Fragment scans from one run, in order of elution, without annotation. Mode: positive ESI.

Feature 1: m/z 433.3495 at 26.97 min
# mass  RA
105.066  33
106.081  46
134.054  36
275.202  60
288.193  100
293.196  35
295.216  37
399.286  35
414.298  52
415.276  35

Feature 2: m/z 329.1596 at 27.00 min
# mass  RA
91.054  67
98.981  48
105.070  85
111.003  100
129.023  56
289.191  64
295.240  54
313.233  48
327.223  83
329.160  85

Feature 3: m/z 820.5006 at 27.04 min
# mass  RA
105.067  100
106.068  11
403.230  14
423.314  13
699.404  12
700.416  28
803.467  26
804.469  32
805.468  13
820.497  58

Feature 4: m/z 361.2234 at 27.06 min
# mass  RA
105.061  100
119.096  25
129.009  22
139.071  20
141.112  24
264.265  21
329.241  20
341.250  20
344.185  39
359.301  29

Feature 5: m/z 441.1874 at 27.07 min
# mass  RA
124.075  27
275.203  30
279.200  28
288.296  29
324.075  100
357.142  33
389.301  43
422.328  27
423.036  31
439.271  67

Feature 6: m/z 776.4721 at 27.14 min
# mass  RA
105.068  100
329.188  8
425.212  13
551.330  11
655.380  52
656.388  23
759.445  38
760.452  31
761.454  10
776.471  87

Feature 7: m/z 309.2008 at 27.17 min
# mass  RA
91.050  79
96.084  66
105.063  62
107.081  100
111.114  79
133.103  72
258.249  85
274.176  68
279.214  87
294.168  66

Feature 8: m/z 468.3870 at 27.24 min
# mass  RA
133.086  13
283.173  36
284.181  8
301.272  9
363.309  5
407.328  4
451.363  100
452.371  22
453.367  6
466.307  5

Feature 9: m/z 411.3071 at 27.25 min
# mass  RA
242.094  34
273.220  34
293.246  39
335.210  41
351.164  36
354.268  37
393.286  61
395.372  94
408.241  38
409.331  100

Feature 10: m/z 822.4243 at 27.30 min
# mass  RA
313.152  20
373.177  24
387.196  43
388.191  28
401.214  49
402.212  20
415.220  16
423.302  100
424.301  25
425.214  21

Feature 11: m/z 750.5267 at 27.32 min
# mass  RA
105.063  12
299.726  8
329.243  7
425.213  8
657.465  16
672.524  9
673.513  7
733.498  18
747.555  7
750.532  100

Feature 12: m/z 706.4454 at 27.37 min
# mass  RA
101.056  13
111.040  20
299.216  31
485.309  12
563.504  18
564.501  9
565.520  100
566.515  38
671.385  25
704.492  18

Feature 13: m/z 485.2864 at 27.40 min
# mass  RA
117.066  20
133.102  24
149.083  22
419.274  20
465.350  22
466.453  100
467.286  21
467.388  20
483.304  28
485.291  67

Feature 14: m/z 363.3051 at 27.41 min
# mass  RA
97.069  24
105.065  44
291.128  28
319.202  29
328.223  29
345.180  24
349.263  26
360.322  26
361.274  100
363.306  81

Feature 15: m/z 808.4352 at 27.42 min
# mass  RA
146.978  27
285.127  29
299.151  100
300.138  39
313.169  30
359.171  20
373.187  38
387.194  73
388.198  53
401.216  23

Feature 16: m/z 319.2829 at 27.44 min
# mass  RA
100.093  47
105.071  90
109.125  61
111.153  46
112.075  54
270.188  82
286.171  58
288.194  100
289.201  59
317.122  85

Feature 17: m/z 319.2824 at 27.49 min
# mass  RA
107.066  24
109.096  23
121.092  25
136.065  25
151.092  28
270.178  31
288.199  100
303.225  25
317.111  70
317.206  35

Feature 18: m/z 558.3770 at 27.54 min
# mass  RA
105.068  9
337.250  5
369.279  100
370.280  25
371.281  4
387.288  20
388.290  7
558.375  8

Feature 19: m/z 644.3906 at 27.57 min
# mass  RA
105.070  61
315.183  19
329.186  10
341.234  8
419.239  100
420.243  40
523.307  48
524.305  25
627.373  16
644.396  19

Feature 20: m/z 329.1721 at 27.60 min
# mass  RA
95.077  25
97.007  35
100.076  70
105.062  51
107.043  54
272.197  37
312.192  21
313.215  54
327.230  100
327.396  44

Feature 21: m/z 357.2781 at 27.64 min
# mass  RA
105.068  47
107.076  12
109.101  15
119.085  15
275.198  12
321.267  35
323.295  10
339.283  12
355.248  15
357.274  100

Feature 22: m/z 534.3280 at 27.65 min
# mass  RA
312.325  2
357.145  3
358.278  2
361.275  2
397.270  49
398.277  12
399.289  2
517.384  2
532.485  2
534.323  100

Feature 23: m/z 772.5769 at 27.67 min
# mass  RA
104.106  7
331.250  5
373.137  6
423.305  9
424.302  6
603.523  14
677.478  15
755.560  10
757.560  6
772.576  100

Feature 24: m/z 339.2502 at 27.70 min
# mass  RA
91.054  100
105.034  91
121.096  78
133.105  82
259.239  65
267.219  85
299.168  64
303.255  67
322.333  69
337.209  78

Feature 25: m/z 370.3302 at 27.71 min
# mass  RA
91.049  4
106.084  100
107.095  8
119.092  3
309.278  48
310.275  11
329.171  5
352.322  8
368.422  66
370.332  84

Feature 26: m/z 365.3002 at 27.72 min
# mass  RA
91.049  23
93.068  23
94.065  24
277.209  54
277.291  23
291.251  27
295.217  32
322.215  24
363.250  100
365.300  43

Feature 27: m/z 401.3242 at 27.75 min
# mass  RA
91.053  8
95.083  16
105.065  9
277.216  97
278.221  14
295.226  100
296.227  19
347.295  10
365.304  53
366.308  15

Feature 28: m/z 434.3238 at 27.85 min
# mass  RA
103.054  10
105.069  100
107.078  5
109.101  6
275.175  5
277.217  16
291.204  5
295.220  7
315.231  8
399.278  5

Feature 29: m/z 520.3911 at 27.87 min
# mass  RA
105.004  13
105.077  11
117.093  12
270.078  71
288.085  100
291.213  19
386.127  13
397.299  12
404.134  36
505.340  14

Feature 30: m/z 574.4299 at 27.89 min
# mass  RA
291.238  39
315.180  40
335.243  39
336.294  21
355.208  100
356.206  23
455.343  24
557.397  58
558.400  26
572.304  35

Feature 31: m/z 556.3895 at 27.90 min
# mass  RA
105.072  9
349.270  7
367.297  100
368.299  26
371.228  5
385.307  21
386.314  6
423.305  14
503.354  5
556.393  24

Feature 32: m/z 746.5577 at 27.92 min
# mass  RA
117.051  7
307.278  6
375.304  8
396.141  8
397.256  12
423.300  11
547.329  52
548.337  8
744.585  9
746.568  100

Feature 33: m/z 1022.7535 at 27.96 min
# mass  RA
117.087  7
291.217  6
301.187  5
357.137  8
358.146  6
571.325  4
665.237  5
1005.720  11
1006.729  5
1022.747  100

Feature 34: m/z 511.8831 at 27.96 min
# mass  RA
109.097  66
327.190  81
339.297  100
355.261  61
387.236  54
412.412  80
495.362  59
509.429  58
509.563  53
510.357  51

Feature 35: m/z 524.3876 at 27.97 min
# mass  RA
327.202  26
357.151  20
369.278  100
370.293  28
371.264  24
387.296  29
471.351  17
509.402  24
522.425  47
522.574  14

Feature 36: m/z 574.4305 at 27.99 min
# mass  RA
291.233  65
315.173  27
331.268  21
335.258  47
336.259  24
337.195  23
355.208  100
481.342  45
557.409  84
558.403  31

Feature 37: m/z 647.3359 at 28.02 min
# mass  RA
105.070  11
130.041  16
335.167  100
336.170  24
373.119  10
376.189  28
377.201  14
459.333  15
477.329  12
645.403  10

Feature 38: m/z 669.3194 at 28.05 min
# mass  RA
316.119  10
357.142  100
358.142  34
375.156  8
398.165  13
398.276  8
423.313  18
424.304  15
479.333  7
667.450  14

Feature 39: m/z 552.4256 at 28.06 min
# mass  RA
105.076  7
298.343  8
355.263  100
356.267  16
357.136  8
358.152  8
367.296  6
373.272  10
416.292  7
550.626  15

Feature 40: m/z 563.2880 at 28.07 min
# mass  RA
105.064  5
136.038  25
261.090  11
279.099  100
280.096  15
306.251  7
308.185  5
357.153  8
425.295  5
546.384  5

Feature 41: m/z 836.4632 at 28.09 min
# mass  RA
111.112  15
299.153  23
313.164  36
387.203  34
402.226  21
403.209  25
415.228  100
416.250  60
417.235  17
423.314  15

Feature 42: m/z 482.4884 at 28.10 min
# mass  RA
95.080  11
125.089  6
283.174  21
283.265  8
284.264  9
285.237  6
446.291  6
465.365  7
480.327  5
482.495  100

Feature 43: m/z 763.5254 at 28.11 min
# mass  RA
124.995  36
271.143  37
284.195  37
327.757  44
357.150  87
373.269  37
423.307  48
665.446  44
760.585  54
761.576  100

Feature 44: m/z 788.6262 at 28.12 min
# mass  RA
87.093  46
104.107  100
124.994  80
184.076  47
314.114  41
322.230  41
334.178  47
617.500  46
703.860  50
784.360  50

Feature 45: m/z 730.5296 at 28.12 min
# mass  RA
255.229  4
280.260  5
281.255  3
425.208  3
591.534  100
592.530  28
593.580  3
713.516  3
728.502  3
730.532  14

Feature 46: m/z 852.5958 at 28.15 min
# mass  RA
289.072  38
292.062  50
292.797  37
357.151  100
426.095  47
496.364  39
542.154  43
543.166  40
581.601  50
665.511  44

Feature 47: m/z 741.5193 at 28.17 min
# mass  RA
285.283  53
304.194  34
329.306  40
357.146  49
398.178  45
599.499  44
706.586  36
727.524  44
739.437  62
741.523  100

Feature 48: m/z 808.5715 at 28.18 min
# mass  RA
109.098  24
290.266  35
307.728  22
409.289  28
423.294  31
456.153  27
569.397  22
793.553  23
794.548  28
808.569  100

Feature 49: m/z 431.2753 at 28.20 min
# mass  RA
91.049  37
95.079  11
105.065  18
277.219  76
295.222  100
296.225  28
366.285  14
411.289  12
415.249  14
429.291  24

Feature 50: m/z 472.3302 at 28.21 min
# mass  RA
98.054  11
107.083  27
283.240  100
284.246  20
335.240  8
357.143  19
419.240  8
435.299  10
452.336  7
455.278  10

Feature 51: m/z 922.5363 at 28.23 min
# mass  RA
107.083  96
119.081  100
163.068  84
292.150  98
335.089  98
528.325  100
784.624  96
808.610  87
811.673  89
889.500  93

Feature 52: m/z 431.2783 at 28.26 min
# mass  RA
91.050  9
95.083  8
97.060  7
105.073  11
119.085  7
121.098  8
277.219  49
278.217  14
295.225  100
296.226  25

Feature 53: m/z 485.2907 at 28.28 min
# mass  RA
295.238  50
305.249  13
313.262  14
317.210  40
349.232  19
453.256  100
454.272  19
482.472  12
483.352  12
485.291  44

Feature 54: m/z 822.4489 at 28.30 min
# mass  RA
299.146  43
357.144  27
373.186  44
374.199  24
387.199  33
388.203  36
401.206  45
402.224  30
423.299  100
424.313  54

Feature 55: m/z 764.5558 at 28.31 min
# mass  RA
283.261  7
291.237  9
309.193  7
357.141  11
613.424  6
671.472  6
747.535  11
748.500  6
762.562  8
764.554  100

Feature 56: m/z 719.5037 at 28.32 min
# mass  RA
107.058  56
133.078  62
277.202  64
335.246  55
350.307  58
570.403  52
621.403  91
704.487  100
716.488  83
717.578  56

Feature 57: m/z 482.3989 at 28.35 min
# mass  RA
91.048  4
277.212  18
278.219  6
283.176  29
295.227  100
296.227  22
317.213  12
431.277  16
453.254  17
465.356  4

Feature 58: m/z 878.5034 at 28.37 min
# mass  RA
295.213  25
302.114  23
339.277  26
357.144  88
401.316  82
418.148  100
419.164  31
431.284  84
432.289  34
485.278  30

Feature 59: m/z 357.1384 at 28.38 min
# mass  RA
91.053  28
105.073  30
111.118  31
293.240  26
296.324  27
321.274  43
324.319  32
339.400  38
340.309  49
355.286  100

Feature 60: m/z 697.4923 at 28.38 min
# mass  RA
115.077  75
134.089  64
177.107  60
285.262  59
309.171  59
350.288  66
357.148  100
369.146  89
564.336  73
695.385  87

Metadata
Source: Bacteria (unidentified marine isolate)
Instrument: micrOTOF-Q II
Study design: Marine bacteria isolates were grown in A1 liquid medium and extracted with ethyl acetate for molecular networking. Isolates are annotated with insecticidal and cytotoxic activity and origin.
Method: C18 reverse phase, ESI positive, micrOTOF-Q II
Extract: ethyl acetate
Insecticidal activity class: C
Medium: A1 liquid medium
Material: bacterial culture extract
Dataset: Dataset Creation from GNPS Molcular Networking
